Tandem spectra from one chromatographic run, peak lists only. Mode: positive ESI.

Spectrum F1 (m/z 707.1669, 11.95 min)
{"peaks": {"707.168": 1.00, "373.098": 0.09, "356.080": 0.04, "223.059": 0.04, "299.060": 0.04, "300.067": 0.03, "371.102": 0.03, "372.098": 0.03, "358.070": 0.03, "302.073": 0.02}}

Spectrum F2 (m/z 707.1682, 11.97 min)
{"peaks": {"707.174": 1.00, "357.069": 0.09, "300.061": 0.07, "373.095": 0.06, "297.085": 0.05, "432.081": 0.05, "225.042": 0.04, "372.095": 0.04, "447.148": 0.04, "635.246": 0.04}}

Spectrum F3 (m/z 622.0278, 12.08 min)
{"peaks": {"622.034": 1.00, "475.993": 0.14, "413.984": 0.11, "479.011": 0.11, "423.379": 0.11, "610.820": 0.11, "194.104": 0.10, "227.054": 0.10, "239.199": 0.10, "148.939": 0.10}}

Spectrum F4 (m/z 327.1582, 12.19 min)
{"peaks": {"327.155": 1.00, "263.887": 0.31, "239.071": 0.25, "243.883": 0.23, "279.908": 0.19, "280.904": 0.18, "271.094": 0.18, "297.108": 0.18, "213.056": 0.16, "233.899": 0.16}}

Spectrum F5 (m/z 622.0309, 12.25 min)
{"peaks": {"622.028": 1.00, "190.900": 0.30, "620.519": 0.22, "351.952": 0.15, "619.347": 0.14, "184.888": 0.14, "329.969": 0.13, "414.336": 0.13, "446.706": 0.12, "455.992": 0.12}}

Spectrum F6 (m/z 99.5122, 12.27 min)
{"peaks": {"97.010": 1.00, "98.004": 0.17, "97.029": 0.13, "89.004": 0.10}}

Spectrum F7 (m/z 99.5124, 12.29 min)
{"peaks": {"97.009": 1.00, "88.004": 0.55, "98.010": 0.36, "78.996": 0.26}}

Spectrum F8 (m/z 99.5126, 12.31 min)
{"peaks": {"97.010": 1.00, "88.005": 0.25, "98.010": 0.15, "96.009": 0.10}}

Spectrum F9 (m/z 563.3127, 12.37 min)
{"peaks": {"563.321": 1.00, "403.191": 0.55, "404.192": 0.15, "217.193": 0.05, "282.285": 0.05, "184.889": 0.05, "508.883": 0.04, "82.945": 0.04, "202.896": 0.04, "336.780": 0.04}}

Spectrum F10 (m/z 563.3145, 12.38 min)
{"peaks": {"563.313": 1.00, "403.188": 0.30, "404.191": 0.04, "561.336": 0.02, "405.199": 0.02, "478.763": 0.02, "549.069": 0.02, "200.975": 0.02, "226.903": 0.01, "560.343": 0.01}}

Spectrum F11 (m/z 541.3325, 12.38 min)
{"peaks": {"381.206": 1.00, "541.334": 0.64, "382.213": 0.24, "339.164": 0.12, "325.142": 0.12, "353.212": 0.11, "381.151": 0.06, "190.898": 0.05, "538.538": 0.04, "283.094": 0.04}}

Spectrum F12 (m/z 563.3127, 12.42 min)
{"peaks": {"563.312": 1.00, "403.191": 0.56, "404.185": 0.16, "190.902": 0.12, "212.108": 0.10, "184.890": 0.10, "167.147": 0.09, "133.979": 0.08, "352.802": 0.08, "95.086": 0.08}}

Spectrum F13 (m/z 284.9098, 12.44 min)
{"peaks": {"261.896": 1.00, "233.901": 0.59, "115.963": 0.29, "279.904": 0.28, "243.889": 0.27, "283.280": 0.21, "220.875": 0.20, "255.153": 0.16, "230.891": 0.16, "212.886": 0.14}}

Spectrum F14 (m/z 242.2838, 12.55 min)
{"peaks": {"242.287": 1.00, "228.894": 0.11, "116.144": 0.09, "229.050": 0.07, "90.978": 0.07, "240.196": 0.06, "161.969": 0.06, "126.969": 0.06, "210.920": 0.06, "219.952": 0.06}}

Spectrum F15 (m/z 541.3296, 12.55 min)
{"peaks": {"381.206": 1.00, "541.332": 0.64, "382.206": 0.23, "325.145": 0.16, "184.879": 0.09, "284.815": 0.07, "383.207": 0.06, "313.145": 0.06, "297.100": 0.06, "307.128": 0.05}}

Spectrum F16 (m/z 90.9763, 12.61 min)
{"peaks": {"88.006": 1.00, "89.002": 0.38, "88.106": 0.19, "88.160": 0.18}}

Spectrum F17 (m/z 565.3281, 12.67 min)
{"peaks": {"565.331": 1.00, "310.314": 0.04, "282.280": 0.04, "284.812": 0.03, "563.321": 0.03, "562.400": 0.02, "540.683": 0.02, "190.104": 0.02, "400.727": 0.02, "337.102": 0.02}}

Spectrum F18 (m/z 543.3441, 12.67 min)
{"peaks": {"381.206": 1.00, "543.347": 0.67, "382.212": 0.17, "325.147": 0.08, "255.144": 0.06, "339.157": 0.06, "271.096": 0.05, "353.183": 0.05, "383.202": 0.05, "271.133": 0.04}}

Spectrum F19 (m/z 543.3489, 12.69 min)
{"peaks": {"381.207": 1.00, "543.347": 0.70, "382.209": 0.30, "325.147": 0.11, "154.826": 0.05, "353.212": 0.05, "283.101": 0.05, "339.155": 0.05, "252.180": 0.04, "269.118": 0.04}}

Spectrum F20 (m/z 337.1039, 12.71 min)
{"peaks": {"337.106": 1.00, "208.861": 0.12, "198.113": 0.12, "288.875": 0.10, "295.156": 0.10, "200.852": 0.10, "188.931": 0.09, "232.041": 0.09, "335.212": 0.08, "295.054": 0.08}}

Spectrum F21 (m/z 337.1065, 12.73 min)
{"peaks": {"337.104": 1.00, "135.117": 0.12, "306.866": 0.11, "179.107": 0.09, "184.893": 0.09, "111.045": 0.09, "296.068": 0.09, "316.166": 0.09, "175.131": 0.08, "271.085": 0.08}}

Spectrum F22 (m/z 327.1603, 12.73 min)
{"peaks": {"327.162": 1.00, "261.895": 0.64, "279.905": 0.47, "158.969": 0.38, "239.073": 0.30, "271.095": 0.27, "325.322": 0.27, "170.068": 0.26, "90.978": 0.24, "241.052": 0.22}}

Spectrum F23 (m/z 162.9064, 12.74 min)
{"peaks": {"162.907": 1.00, "107.088": 0.35, "122.083": 0.33, "117.979": 0.32, "160.965": 0.32, "107.059": 0.29, "126.042": 0.27, "135.970": 0.26, "145.061": 0.25, "119.086": 0.24}}

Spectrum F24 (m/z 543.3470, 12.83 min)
{"peaks": {"543.346": 1.00, "381.207": 0.70, "382.215": 0.22, "325.145": 0.14, "384.783": 0.12, "339.165": 0.10, "498.792": 0.08, "284.817": 0.08, "107.960": 0.08, "512.014": 0.08}}

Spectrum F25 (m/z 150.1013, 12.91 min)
{"peaks": {"150.100": 1.00, "98.069": 0.09, "80.946": 0.08, "110.061": 0.08, "133.071": 0.08, "123.092": 0.07, "134.061": 0.06, "132.079": 0.05}}

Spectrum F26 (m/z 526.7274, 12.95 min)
{"peaks": {"190.903": 1.00, "388.849": 0.15, "208.911": 0.12, "390.758": 0.10, "465.731": 0.10, "184.888": 0.09, "80.945": 0.09, "218.856": 0.09, "509.408": 0.09, "524.870": 0.08}}

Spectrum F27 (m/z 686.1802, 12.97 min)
{"peaks": {"686.179": 1.00, "359.027": 0.89, "225.045": 0.80, "371.103": 0.67, "285.007": 0.65, "300.063": 0.51, "299.059": 0.49, "223.061": 0.44, "355.070": 0.44, "297.084": 0.38}}

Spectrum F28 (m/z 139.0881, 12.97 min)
{"peaks": {"139.087": 1.00, "116.974": 0.60, "111.063": 0.31, "119.960": 0.23, "98.095": 0.22, "98.070": 0.20, "115.962": 0.20, "97.075": 0.13}}

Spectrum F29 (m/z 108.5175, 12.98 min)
{"peaks": {"97.011": 1.00, "89.012": 0.96, "106.016": 0.88}}

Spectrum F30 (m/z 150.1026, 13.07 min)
{"peaks": {"150.099": 1.00, "120.992": 0.21, "80.947": 0.17, "110.074": 0.14, "132.057": 0.09, "82.943": 0.06, "124.073": 0.04}}

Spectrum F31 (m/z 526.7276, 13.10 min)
{"peaks": {"190.899": 1.00, "226.946": 0.19, "192.900": 0.16, "208.914": 0.15, "523.619": 0.13, "184.891": 0.12, "301.132": 0.11, "467.812": 0.11, "483.981": 0.11, "193.102": 0.09}}

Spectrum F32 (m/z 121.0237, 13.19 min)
{"peaks": {"100.506": 1.00, "109.516": 0.66, "100.554": 0.32}}

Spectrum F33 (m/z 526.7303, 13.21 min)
{"peaks": {"190.899": 1.00, "208.912": 0.22, "191.901": 0.21, "286.919": 0.15, "523.586": 0.14, "117.126": 0.11, "250.859": 0.11, "298.930": 0.11, "500.765": 0.11, "148.000": 0.09}}

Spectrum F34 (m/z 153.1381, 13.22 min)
{"peaks": {"153.137": 1.00, "123.081": 0.11, "96.058": 0.09, "136.048": 0.07, "99.043": 0.07, "124.087": 0.06, "137.080": 0.06}}

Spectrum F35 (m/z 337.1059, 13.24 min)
{"peaks": {"337.107": 1.00, "268.964": 0.06, "177.113": 0.06, "296.322": 0.06, "83.067": 0.05, "107.967": 0.05, "175.953": 0.05, "186.884": 0.05, "162.885": 0.05, "109.097": 0.05}}

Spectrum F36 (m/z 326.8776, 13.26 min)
{"peaks": {"261.895": 1.00, "158.963": 0.69, "279.904": 0.45, "90.975": 0.36, "233.902": 0.33, "325.333": 0.29, "228.892": 0.26, "227.071": 0.25, "235.897": 0.19, "273.108": 0.18}}

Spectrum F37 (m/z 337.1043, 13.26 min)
{"peaks": {"337.105": 1.00, "190.898": 0.17, "230.876": 0.10, "210.186": 0.09, "320.309": 0.09, "85.093": 0.08, "201.892": 0.07, "208.921": 0.07, "292.878": 0.07, "316.903": 0.07}}

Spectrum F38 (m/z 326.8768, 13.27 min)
{"peaks": {"158.964": 1.00, "90.977": 0.91, "261.896": 0.69, "279.907": 0.29, "284.914": 0.19, "263.889": 0.17, "239.074": 0.17, "235.894": 0.15, "233.898": 0.14, "285.105": 0.13}}

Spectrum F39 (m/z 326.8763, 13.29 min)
{"peaks": {"90.978": 1.00, "158.961": 0.64, "271.093": 0.54, "261.896": 0.51, "297.110": 0.41, "279.908": 0.36, "197.097": 0.29, "233.902": 0.28, "230.887": 0.25, "243.890": 0.24}}

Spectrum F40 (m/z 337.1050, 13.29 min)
{"peaks": {"337.105": 1.00, "82.941": 0.12, "256.217": 0.09, "83.022": 0.07, "269.965": 0.06, "303.145": 0.06, "276.127": 0.06, "170.968": 0.06, "113.131": 0.05, "231.926": 0.04}}

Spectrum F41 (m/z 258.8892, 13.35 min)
{"peaks": {"90.977": 1.00, "217.054": 0.48, "215.034": 0.45, "256.890": 0.44, "205.045": 0.43, "128.063": 0.38, "230.049": 0.35, "245.082": 0.31, "219.028": 0.29, "229.035": 0.28}}

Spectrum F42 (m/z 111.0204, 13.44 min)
{"peaks": {"97.009": 1.00, "106.015": 0.74, "88.004": 0.58, "111.021": 0.53, "109.018": 0.46, "107.017": 0.29, "98.008": 0.28, "100.009": 0.19, "103.061": 0.10, "88.984": 0.08}}

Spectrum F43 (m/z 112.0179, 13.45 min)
{"peaks": {"106.015": 1.00, "97.010": 0.89, "98.007": 0.83, "107.013": 0.70, "109.018": 0.54, "89.002": 0.49, "100.013": 0.36, "78.999": 0.20, "88.008": 0.14, "101.022": 0.12}}

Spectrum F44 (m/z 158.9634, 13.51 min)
{"peaks": {"90.976": 1.00, "158.963": 0.16, "91.981": 0.07, "92.977": 0.07}}

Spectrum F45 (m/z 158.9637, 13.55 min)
{"peaks": {"90.976": 1.00, "158.966": 0.19, "108.985": 0.05, "112.065": 0.05, "116.063": 0.03, "117.959": 0.03}}

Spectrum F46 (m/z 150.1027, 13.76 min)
{"peaks": {"150.100": 1.00, "80.948": 0.48, "123.973": 0.09, "109.077": 0.08, "110.073": 0.08, "122.098": 0.07, "124.092": 0.06, "110.087": 0.06, "82.943": 0.05, "118.966": 0.04}}

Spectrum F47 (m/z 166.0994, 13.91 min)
{"peaks": {"166.097": 1.00, "124.086": 0.26, "125.085": 0.16, "125.067": 0.12, "109.065": 0.07, "80.947": 0.07, "149.082": 0.07, "81.041": 0.06, "83.058": 0.06, "148.085": 0.06}}

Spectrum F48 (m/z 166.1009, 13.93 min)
{"peaks": {"166.098": 1.00, "124.087": 0.48, "125.081": 0.23, "123.089": 0.17, "107.083": 0.11, "138.111": 0.09, "107.060": 0.09, "149.080": 0.09, "155.973": 0.08, "148.087": 0.07}}

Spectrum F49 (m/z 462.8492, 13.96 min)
{"peaks": {"226.949": 1.00, "90.977": 0.68, "158.966": 0.24, "298.945": 0.14, "401.024": 0.13, "284.807": 0.13, "231.099": 0.11, "296.085": 0.11, "401.218": 0.10, "238.952": 0.09}}

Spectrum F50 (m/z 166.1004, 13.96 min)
{"peaks": {"166.099": 1.00, "124.088": 0.24, "148.086": 0.13, "125.082": 0.10, "149.098": 0.06, "85.076": 0.06, "83.059": 0.05, "126.103": 0.05, "133.060": 0.05, "147.095": 0.04}}

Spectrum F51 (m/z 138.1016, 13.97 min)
{"peaks": {"138.103": 1.00, "121.073": 0.11}}

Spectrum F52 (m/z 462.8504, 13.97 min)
{"peaks": {"226.951": 1.00, "90.976": 0.50, "158.964": 0.39, "80.949": 0.20, "195.121": 0.19, "252.868": 0.13, "227.955": 0.12, "250.990": 0.12, "240.955": 0.11, "138.976": 0.11}}

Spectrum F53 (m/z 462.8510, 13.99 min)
{"peaks": {"226.951": 1.00, "158.963": 0.59, "90.977": 0.43, "162.905": 0.09, "260.065": 0.09, "128.945": 0.08, "97.102": 0.08, "397.007": 0.08, "272.921": 0.08, "216.925": 0.07}}

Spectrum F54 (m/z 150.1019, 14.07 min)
{"peaks": {"80.948": 1.00, "132.062": 0.31, "124.081": 0.23, "110.081": 0.22, "91.055": 0.20, "116.977": 0.18, "110.068": 0.17, "133.069": 0.10}}

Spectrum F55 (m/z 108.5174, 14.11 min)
{"peaks": {"98.952": 1.00}}

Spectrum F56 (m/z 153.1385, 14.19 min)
{"peaks": {"153.136": 1.00, "124.087": 0.08, "108.043": 0.07, "111.053": 0.06, "112.052": 0.05, "137.104": 0.05}}

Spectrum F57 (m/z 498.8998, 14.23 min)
{"peaks": {"226.948": 1.00, "158.964": 0.65, "430.912": 0.45, "353.827": 0.26, "284.814": 0.23, "227.956": 0.23, "163.113": 0.20, "294.936": 0.19, "276.954": 0.18, "265.062": 0.17}}

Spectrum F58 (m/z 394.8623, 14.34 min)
{"peaks": {"226.952": 1.00, "158.964": 0.58, "90.974": 0.47, "184.889": 0.15, "393.286": 0.13, "226.915": 0.11, "393.243": 0.10, "256.969": 0.10, "326.972": 0.10, "182.063": 0.09}}

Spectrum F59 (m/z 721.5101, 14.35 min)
{"peaks": {"685.438": 1.00, "721.507": 0.46, "686.440": 0.16, "607.393": 0.06, "216.918": 0.04, "663.446": 0.04, "495.273": 0.04, "90.975": 0.03, "587.544": 0.03, "550.907": 0.03}}

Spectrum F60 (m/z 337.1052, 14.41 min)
{"peaks": {"337.106": 1.00, "335.376": 0.11, "298.968": 0.09, "167.922": 0.09, "270.885": 0.09, "100.112": 0.08, "107.965": 0.08, "226.941": 0.08, "237.111": 0.08, "111.032": 0.08}}

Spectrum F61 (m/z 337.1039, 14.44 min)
{"peaks": {"337.104": 1.00, "90.980": 0.08, "299.081": 0.06, "132.985": 0.06, "139.149": 0.05, "200.002": 0.05, "254.976": 0.05, "252.957": 0.04, "268.968": 0.04, "291.977": 0.04}}

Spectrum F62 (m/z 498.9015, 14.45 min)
{"peaks": {"226.953": 1.00, "158.963": 0.56, "362.928": 0.30, "294.940": 0.23, "210.116": 0.10, "190.944": 0.09, "206.894": 0.08, "473.929": 0.08, "460.987": 0.08, "284.803": 0.07}}

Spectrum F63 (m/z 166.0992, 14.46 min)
{"peaks": {"148.090": 1.00, "124.090": 0.99, "125.079": 0.92, "149.083": 0.32, "107.064": 0.28, "82.946": 0.25, "120.977": 0.24, "137.094": 0.22, "109.078": 0.21, "126.084": 0.19}}

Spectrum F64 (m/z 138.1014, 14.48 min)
{"peaks": {"138.102": 1.00, "116.975": 0.04}}

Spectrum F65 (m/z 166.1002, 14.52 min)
{"peaks": {"166.099": 1.00, "124.085": 0.39, "125.078": 0.18, "96.083": 0.13, "108.056": 0.10, "80.949": 0.09, "85.078": 0.09, "135.090": 0.09, "148.088": 0.08, "109.074": 0.07}}

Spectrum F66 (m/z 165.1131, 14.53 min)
{"peaks": {"165.110": 1.00, "124.085": 0.31, "147.087": 0.19, "107.060": 0.16, "125.079": 0.16, "149.087": 0.13, "84.063": 0.11, "136.100": 0.11, "148.086": 0.10, "123.078": 0.09}}

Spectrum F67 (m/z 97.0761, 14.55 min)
{"peaks": {"97.075": 1.00, "96.041": 0.12}}

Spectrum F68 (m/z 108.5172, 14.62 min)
{"peaks": {"106.017": 1.00, "99.511": 0.84}}

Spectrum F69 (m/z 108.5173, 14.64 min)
{"peaks": {"106.017": 1.00, "88.006": 0.79, "93.047": 0.64}}

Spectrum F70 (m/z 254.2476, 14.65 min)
{"peaks": {"254.250": 1.00, "212.233": 0.15, "100.115": 0.08, "213.240": 0.07, "235.206": 0.07, "251.913": 0.07, "249.968": 0.06, "139.986": 0.06, "125.081": 0.05, "233.961": 0.05}}

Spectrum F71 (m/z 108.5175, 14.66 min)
{"peaks": {"98.012": 1.00, "88.004": 0.63, "97.009": 0.44, "88.998": 0.29, "106.019": 0.23, "106.999": 0.21, "96.975": 0.19, "87.006": 0.16, "97.950": 0.14}}

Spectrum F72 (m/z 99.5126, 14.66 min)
{"peaks": {"97.010": 1.00, "88.004": 0.42, "98.006": 0.31, "78.999": 0.15, "89.005": 0.09, "96.987": 0.03, "97.100": 0.03, "81.925": 0.03, "87.000": 0.03, "94.126": 0.03}}

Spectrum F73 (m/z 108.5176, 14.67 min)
{"peaks": {"98.013": 1.00, "87.004": 0.54, "96.011": 0.26, "97.009": 0.23, "88.004": 0.12, "106.019": 0.06, "96.057": 0.06, "77.995": 0.06, "105.065": 0.06, "86.005": 0.05}}

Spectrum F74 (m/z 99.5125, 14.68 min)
{"peaks": {"97.010": 1.00, "88.004": 0.47, "98.007": 0.21, "89.003": 0.07, "92.946": 0.03, "96.003": 0.03, "90.950": 0.02}}

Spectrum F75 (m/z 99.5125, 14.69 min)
{"peaks": {"97.010": 1.00, "88.005": 0.42, "98.008": 0.37, "96.009": 0.21, "89.001": 0.11, "87.005": 0.07, "79.021": 0.03, "87.919": 0.02}}

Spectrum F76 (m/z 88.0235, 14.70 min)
{"peaks": {"86.007": 1.00, "85.007": 0.97}}

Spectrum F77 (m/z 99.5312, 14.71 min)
{"peaks": {"97.011": 1.00, "87.004": 0.40, "88.004": 0.40, "96.009": 0.37, "88.023": 0.33, "98.007": 0.19, "90.948": 0.10, "91.030": 0.05, "74.936": 0.05, "96.940": 0.05}}

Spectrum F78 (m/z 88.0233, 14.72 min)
{"peaks": {"86.506": 1.00, "75.202": 0.69, "74.937": 0.37}}

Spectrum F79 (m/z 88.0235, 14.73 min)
{"peaks": {"86.007": 1.00}}

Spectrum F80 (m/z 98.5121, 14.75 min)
{"peaks": {"87.005": 1.00, "96.009": 0.59, "97.009": 0.10, "88.006": 0.05, "95.013": 0.05}}

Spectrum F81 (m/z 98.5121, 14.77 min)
{"peaks": {"96.009": 1.00, "87.004": 0.83, "90.948": 0.16, "86.007": 0.10, "95.012": 0.08, "88.004": 0.07, "78.000": 0.06, "97.012": 0.04, "86.981": 0.03, "95.897": 0.03}}

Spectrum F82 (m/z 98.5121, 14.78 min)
{"peaks": {"87.004": 1.00, "96.010": 0.85, "97.010": 0.08, "90.949": 0.07, "77.999": 0.07, "95.013": 0.06, "86.007": 0.04}}

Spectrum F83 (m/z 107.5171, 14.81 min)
{"peaks": {"86.006": 1.00, "95.010": 0.25, "97.009": 0.14, "88.942": 0.13, "88.952": 0.13, "77.021": 0.12, "98.011": 0.12, "95.999": 0.10, "77.999": 0.10, "87.002": 0.10}}

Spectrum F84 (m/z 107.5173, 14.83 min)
{"peaks": {"86.007": 1.00, "95.009": 0.38, "104.017": 0.27, "97.006": 0.22, "77.002": 0.18, "80.098": 0.17, "89.943": 0.17, "98.015": 0.15, "88.004": 0.14, "78.998": 0.13}}

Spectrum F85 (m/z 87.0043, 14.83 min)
{"peaks": {"86.007": 1.00, "87.004": 0.67, "87.089": 0.17}}

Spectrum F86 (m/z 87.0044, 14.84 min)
{"peaks": {"87.005": 1.00, "78.000": 0.33}}

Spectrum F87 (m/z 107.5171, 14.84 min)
{"peaks": {"86.006": 1.00, "95.012": 0.98, "96.010": 0.23, "104.016": 0.23, "87.004": 0.19, "77.002": 0.08, "93.022": 0.08, "99.948": 0.08, "98.013": 0.08, "96.999": 0.07}}

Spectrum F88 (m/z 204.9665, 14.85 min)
{"peaks": {"192.037": 1.00, "185.057": 0.93, "128.950": 0.55, "160.018": 0.54, "181.954": 0.45, "108.957": 0.41, "114.968": 0.34, "204.964": 0.29, "158.011": 0.26, "113.991": 0.26}}

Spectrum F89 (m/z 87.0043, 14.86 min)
{"peaks": {"87.005": 1.00, "77.001": 0.40}}

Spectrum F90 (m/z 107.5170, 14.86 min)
{"peaks": {"86.007": 1.00, "95.012": 0.82, "87.004": 0.60, "96.010": 0.35, "78.993": 0.13, "99.009": 0.10, "77.001": 0.07, "79.019": 0.07, "90.902": 0.07, "104.017": 0.05}}

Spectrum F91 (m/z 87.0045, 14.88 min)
{"peaks": {"87.003": 1.00, "77.348": 0.38}}

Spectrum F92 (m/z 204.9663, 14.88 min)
{"peaks": {"192.039": 1.00, "160.015": 0.39, "172.025": 0.37, "131.976": 0.31, "186.956": 0.31, "188.941": 0.17, "139.990": 0.17, "114.970": 0.16, "146.964": 0.13, "107.933": 0.12}}

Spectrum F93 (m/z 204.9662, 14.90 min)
{"peaks": {"192.039": 1.00, "160.018": 0.83, "181.953": 0.44, "172.026": 0.34, "161.039": 0.16, "198.970": 0.13, "113.960": 0.13, "185.940": 0.13, "175.037": 0.11, "141.960": 0.11}}

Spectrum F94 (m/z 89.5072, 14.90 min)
{"peaks": {"87.005": 1.00, "86.006": 0.07, "77.999": 0.06}}

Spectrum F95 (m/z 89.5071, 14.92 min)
{"peaks": {"87.004": 1.00, "86.008": 0.06, "77.999": 0.05}}

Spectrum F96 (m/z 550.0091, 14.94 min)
{"peaks": {"526.993": 1.00, "538.498": 0.24, "133.971": 0.24, "527.490": 0.21, "115.959": 0.17, "525.996": 0.08, "527.985": 0.07, "247.935": 0.06, "539.494": 0.05, "537.003": 0.05}}

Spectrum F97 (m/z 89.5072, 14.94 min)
{"peaks": {"87.004": 1.00, "86.006": 0.08, "77.999": 0.05}}

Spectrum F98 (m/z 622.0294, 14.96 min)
{"peaks": {"622.027": 1.00, "245.941": 0.11, "212.913": 0.11, "455.989": 0.09, "204.974": 0.08, "331.955": 0.08, "265.951": 0.07, "290.932": 0.07, "287.950": 0.06, "268.924": 0.06}}

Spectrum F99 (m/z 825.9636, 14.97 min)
{"peaks": {"825.966": 1.00, "263.901": 0.10, "337.903": 0.10, "693.951": 0.10, "469.918": 0.09, "581.923": 0.08, "265.900": 0.08, "579.940": 0.06, "822.018": 0.06, "357.911": 0.05}}

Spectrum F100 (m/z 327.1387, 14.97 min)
{"peaks": {"263.904": 1.00, "271.098": 0.66, "285.116": 0.51, "241.049": 0.48, "246.867": 0.39, "255.060": 0.38, "213.051": 0.37, "282.885": 0.37, "259.102": 0.32, "115.056": 0.31}}

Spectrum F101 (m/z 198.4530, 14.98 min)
{"peaks": {"158.961": 1.00, "176.972": 0.48, "114.971": 0.42, "146.961": 0.28, "153.958": 0.23, "128.950": 0.20, "156.966": 0.14, "174.976": 0.13, "106.989": 0.11, "131.976": 0.11}}

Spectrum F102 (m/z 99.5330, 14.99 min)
{"peaks": {"87.005": 1.00, "96.009": 0.53, "90.948": 0.15, "78.000": 0.11, "97.010": 0.04, "88.004": 0.03, "86.010": 0.02}}

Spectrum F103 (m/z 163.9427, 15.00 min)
{"peaks": {"84.960": 1.00, "117.985": 0.16, "128.940": 0.16, "142.968": 0.14, "118.941": 0.10, "113.966": 0.08, "159.953": 0.08, "134.959": 0.07, "139.982": 0.07, "162.010": 0.07}}

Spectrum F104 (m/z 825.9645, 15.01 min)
{"peaks": {"825.964": 1.00, "693.948": 0.18, "581.949": 0.16, "469.914": 0.15, "337.894": 0.10, "263.902": 0.09, "357.912": 0.09, "695.950": 0.08, "561.929": 0.06, "822.016": 0.06}}

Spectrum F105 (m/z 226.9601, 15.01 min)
{"peaks": {"204.968": 1.00, "186.955": 0.85, "175.039": 0.31, "163.941": 0.27, "136.953": 0.27, "181.947": 0.24, "114.970": 0.24, "118.942": 0.19, "184.971": 0.17, "135.946": 0.15}}

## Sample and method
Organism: Citrus sinensis
Mass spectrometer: maXis 4G
Preparation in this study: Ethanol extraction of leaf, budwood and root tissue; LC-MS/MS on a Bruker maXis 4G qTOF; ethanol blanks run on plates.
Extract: ethanol
Material: Roots
Health: Survivor
Strain: Hamlin scion
Genotype: rootstock Swingle
Setting: orchard grove
Disease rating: 1
Data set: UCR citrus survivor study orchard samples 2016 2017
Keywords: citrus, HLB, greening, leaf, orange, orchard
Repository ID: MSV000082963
